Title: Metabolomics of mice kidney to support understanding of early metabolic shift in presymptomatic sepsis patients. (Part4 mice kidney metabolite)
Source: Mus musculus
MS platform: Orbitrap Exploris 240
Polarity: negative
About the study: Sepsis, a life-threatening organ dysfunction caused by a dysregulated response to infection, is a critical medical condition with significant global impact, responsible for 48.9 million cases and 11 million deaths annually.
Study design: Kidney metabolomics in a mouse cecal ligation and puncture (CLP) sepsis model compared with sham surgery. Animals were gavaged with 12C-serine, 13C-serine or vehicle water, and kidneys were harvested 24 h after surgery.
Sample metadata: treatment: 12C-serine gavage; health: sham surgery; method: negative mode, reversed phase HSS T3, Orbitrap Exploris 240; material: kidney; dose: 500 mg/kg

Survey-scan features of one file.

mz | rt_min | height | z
585.325 | 6.88 | 7.3e4 | -
525.255 | 6.88 | 7.0e4 | -
673.310 | 6.88 | 6.9e4 | -
443.251 | 6.88 | 6.5e4 | -
362.133 | 6.88 | 5.0e4 | -
217.108 | 6.89 | 2.5e5 | -
521.299 | 6.89 | 1.7e5 | -
403.199 | 6.89 | 8.6e4 | -
350.151 | 6.89 | 7.4e4 | -
572.295 | 6.89 | 6.0e4 | -
487.277 | 6.89 | 4.6e4 | -
371.230 | 6.90 | 2.9e5 | 1
243.135 | 6.90 | 2.3e5 | -
357.128 | 6.90 | 1.9e5 | -
722.344 | 6.90 | 1.3e5 | 2
428.200 | 6.90 | 1.1e5 | -
198.113 | 6.90 | 1.1e5 | -
487.123 | 6.90 | 9.9e4 | -
883.929 | 6.90 | 8.2e4 | -
347.135 | 6.90 | 7.4e4 | -
349.002 | 6.90 | 6.6e4 | -
227.129 | 6.90 | 6.4e4 | -
279.112 | 6.90 | 5.8e4 | -
760.927 | 6.90 | 5.8e4 | 2
131.071 | 6.90 | 5.7e4 | -
391.125 | 6.90 | 5.5e4 | -
409.106 | 6.90 | 4.7e4 | -
454.267 | 6.91 | 3.3e5 | 1
628.404 | 6.91 | 1.8e5 | -
444.197 | 6.91 | 8.9e4 | -
447.246 | 6.91 | 5.9e4 | -
387.204 | 6.91 | 5.2e4 | -
754.381 | 6.91 | 4.8e4 | -
206.082 | 6.92 | 3.1e5 | -
591.337 | 6.92 | 1.9e5 | -
456.063 | 6.92 | 1.5e5 | -
574.346 | 6.92 | 1.5e5 | -
174.056 | 6.92 | 1.4e5 | -
587.323 | 6.92 | 1.2e5 | -
115.076 | 6.92 | 1.1e5 | -
392.183 | 6.92 | 1.0e5 | 1
214.109 | 6.92 | 1.0e5 | -
648.292 | 6.92 | 9.2e4 | -
672.359 | 6.92 | 6.5e4 | -
726.308 | 6.92 | 5.9e4 | -
193.051 | 6.92 | 5.0e4 | -
102.934 | 6.92 | 4.8e4 | -
626.352 | 6.93 | 2.9e5 | 1
405.214 | 6.93 | 2.5e5 | 1
740.345 | 6.93 | 2.4e5 | 1
662.328 | 6.93 | 1.7e5 | 1
348.193 | 6.93 | 1.7e5 | -
372.214 | 6.93 | 1.6e5 | 1
689.348 | 6.93 | 1.6e5 | -
744.361 | 6.93 | 1.4e5 | 1
430.160 | 6.93 | 1.1e5 | -
685.336 | 6.93 | 8.7e4 | -
451.233 | 6.93 | 8.4e4 | -
437.217 | 6.93 | 7.7e4 | -
934.463 | 6.93 | 6.6e4 | -
474.189 | 6.93 | 6.0e4 | -
358.198 | 6.94 | 2.4e5 | 1
249.023 | 6.94 | 1.9e5 | -
747.354 | 6.94 | 1.8e5 | 1
274.166 | 6.94 | 1.7e5 | -
529.249 | 6.94 | 1.4e5 | -
340.224 | 6.94 | 9.7e4 | -
201.113 | 6.94 | 9.0e4 | -
478.252 | 6.94 | 4.9e4 | -
684.345 | 6.94 | 4.6e4 | -
653.800 | 6.95 | 2.0e5 | 2
406.198 | 6.95 | 1.9e5 | -
839.422 | 6.95 | 1.5e5 | 2
384.175 | 6.95 | 1.4e5 | -
547.239 | 6.95 | 1.3e5 | -
164.035 | 6.95 | 1.1e5 | -
306.159 | 6.95 | 7.8e4 | -
270.182 | 6.95 | 7.6e4 | -
333.178 | 6.95 | 6.7e4 | -
789.385 | 6.95 | 6.6e4 | 2
540.260 | 6.95 | 6.4e4 | -
225.161 | 6.95 | 5.8e4 | -
473.262 | 6.95 | 5.5e4 | -
457.267 | 6.95 | 5.0e4 | -
496.243 | 6.95 | 4.7e4 | -
433.192 | 6.96 | 1.4e5 | 1
429.236 | 6.96 | 1.2e5 | -
563.234 | 6.96 | 1.1e5 | -
438.224 | 6.96 | 1.1e5 | -
506.212 | 6.96 | 8.9e4 | -
660.336 | 6.96 | 6.2e4 | 2
487.306 | 6.96 | 5.1e4 | -
514.325 | 6.96 | 5.1e4 | -
242.140 | 6.98 | 2.8e5 | -
459.283 | 6.98 | 2.7e5 | 1
349.150 | 6.98 | 1.9e5 | -
449.256 | 6.98 | 1.9e5 | 1
364.188 | 6.98 | 1.7e5 | 1
362.208 | 6.98 | 1.5e5 | -
476.273 | 6.98 | 1.3e5 | 1
549.218 | 6.98 | 1.2e5 | -
435.225 | 6.98 | 1.2e5 | -
471.203 | 6.98 | 8.3e4 | -
458.212 | 6.98 | 7.8e4 | -
245.096 | 6.98 | 6.5e4 | -
498.221 | 6.98 | 6.1e4 | -
495.246 | 6.98 | 6.0e4 | -
472.260 | 6.98 | 5.6e4 | -
391.198 | 6.98 | 4.9e4 | -
344.219 | 6.99 | 2.9e5 | 1
413.277 | 6.99 | 2.5e5 | 1
586.382 | 6.99 | 1.6e5 | 1
867.458 | 6.99 | 1.4e5 | 1
90.986 | 6.99 | 5.7e4 | -
608.330 | 6.99 | 5.3e4 | -
244.119 | 6.99 | 4.6e4 | -
74.025 | 7.00 | 3.2e5 | -
752.335 | 7.00 | 2.9e5 | 2
334.177 | 7.00 | 1.9e5 | -
240.085 | 7.00 | 1.9e5 | -
318.192 | 7.00 | 1.6e5 | -
199.043 | 7.00 | 1.6e5 | -
127.076 | 7.00 | 1.5e5 | -
272.023 | 7.00 | 1.5e5 | -
303.135 | 7.00 | 1.4e5 | -
308.073 | 7.00 | 1.2e5 | -
726.405 | 7.00 | 1.0e5 | -
287.056 | 7.00 | 9.9e4 | -
206.082 | 7.00 | 9.0e4 | -
503.309 | 7.00 | 8.7e4 | -
399.261 | 7.00 | 8.3e4 | -
313.026 | 7.00 | 8.0e4 | -
257.076 | 7.00 | 7.5e4 | -
198.094 | 7.00 | 7.1e4 | -
405.235 | 7.00 | 6.8e4 | -
261.994 | 7.00 | 6.7e4 | -
401.221 | 7.00 | 6.6e4 | -
456.233 | 7.01 | 3.2e5 | 1
244.985 | 7.01 | 2.1e5 | -
350.151 | 7.01 | 2.1e5 | -
317.020 | 7.01 | 1.5e5 | -
180.989 | 7.01 | 1.1e5 | -
429.272 | 7.01 | 1.0e5 | -
378.217 | 7.01 | 9.9e4 | -
255.020 | 7.01 | 9.8e4 | -
103.040 | 7.01 | 8.6e4 | -
111.082 | 7.01 | 7.6e4 | -
301.026 | 7.01 | 7.3e4 | -
196.025 | 7.01 | 7.2e4 | -
163.040 | 7.01 | 4.6e4 | -
529.250 | 7.02 | 1.6e5 | -
406.234 | 7.02 | 1.3e5 | -
595.346 | 7.02 | 1.0e5 | -
451.234 | 7.02 | 8.8e4 | -
738.365 | 7.02 | 6.9e4 | -
519.207 | 7.02 | 6.9e4 | -
443.288 | 7.02 | 6.8e4 | -
229.108 | 7.02 | 5.5e4 | -
490.267 | 7.02 | 5.0e4 | -
228.124 | 7.03 | 1.4e5 | -
261.134 | 7.03 | 1.1e5 | -
439.293 | 7.03 | 9.0e4 | 1
160.077 | 7.03 | 8.3e4 | -
601.299 | 7.03 | 6.8e4 | -
486.294 | 7.03 | 6.0e4 | -
137.024 | 7.03 | 5.8e4 | -
408.214 | 7.03 | 5.0e4 | -
241.054 | 7.03 | 4.8e4 | -
488.205 | 7.04 | 2.3e5 | 1
660.808 | 7.04 | 1.8e5 | 2
410.189 | 7.04 | 8.6e4 | -
559.242 | 7.04 | 7.7e4 | -
255.052 | 7.04 | 6.8e4 | -
481.227 | 7.04 | 5.2e4 | -
376.224 | 7.05 | 1.4e5 | 1
157.087 | 7.05 | 7.7e4 | -
225.008 | 7.05 | 5.8e4 | -
687.342 | 7.05 | 5.0e4 | -
182.989 | 7.06 | 8.6e4 | -
201.113 | 7.06 | 8.2e4 | -
463.220 | 7.06 | 7.6e4 | -
487.306 | 7.06 | 6.4e4 | -
285.080 | 7.06 | 6.3e4 | -
497.335 | 7.06 | 6.1e4 | -
405.214 | 7.08 | 1.5e5 | -
392.183 | 7.08 | 8.3e4 | -
514.325 | 7.08 | 6.8e4 | -
364.188 | 7.08 | 5.0e4 | -
507.247 | 7.08 | 4.8e4 | 1
241.108 | 7.08 | 4.5e4 | -
230.986 | 7.09 | 1.2e5 | -
175.097 | 7.09 | 1.1e5 | -
470.298 | 7.09 | 1.0e5 | -
255.087 | 7.09 | 9.3e4 | -
584.291 | 7.09 | 9.2e4 | -
348.193 | 7.09 | 9.1e4 | -
754.408 | 7.09 | 8.3e4 | 2
516.305 | 7.09 | 7.9e4 | -
417.214 | 7.09 | 7.3e4 | -
239.129 | 7.09 | 7.2e4 | -
